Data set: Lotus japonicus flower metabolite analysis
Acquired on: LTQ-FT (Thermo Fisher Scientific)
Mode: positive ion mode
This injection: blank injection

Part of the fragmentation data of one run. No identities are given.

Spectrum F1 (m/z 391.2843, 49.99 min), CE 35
148.9567 100
150.1226 6
166.8963 22
278.9062 30
327.0527 5
373.1774 6

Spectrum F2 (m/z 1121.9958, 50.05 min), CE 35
765.9469 5
777.9438 17
789.9010 6
858.0514 4
877.9329 24
879.1108 7
890.0491 29
890.9194 5
989.9872 100
991.0491 19

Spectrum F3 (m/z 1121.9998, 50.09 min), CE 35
777.9604 15
779.0181 5
858.0964 4
877.9904 20
889.9369 30
891.0909 6
989.8835 100
990.9845 20
991.9025 4

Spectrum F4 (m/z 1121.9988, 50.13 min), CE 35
665.9650 5
677.9314 5
777.9980 18
779.0817 5
877.9536 27
879.0146 6
889.9592 37
891.0741 5
989.9402 100
991.0704 22

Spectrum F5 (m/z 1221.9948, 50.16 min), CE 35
766.0046 10
778.1672 12
877.8793 15
879.0958 10
890.0208 14
978.0881 30
989.9349 49
990.9327 10
1089.9688 100
1091.0084 22

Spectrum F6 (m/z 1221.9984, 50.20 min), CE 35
765.7168 14
777.9786 12
877.8301 34
879.0181 9
978.0466 21
979.0217 12
989.9459 47
990.8602 13
1089.9249 100
1091.0287 26

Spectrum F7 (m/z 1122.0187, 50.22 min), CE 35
666.0759 8
766.0409 8
767.0275 9
777.9253 14
858.2357 10
878.0017 24
878.8965 8
890.0071 39
989.9292 100
990.8944 28
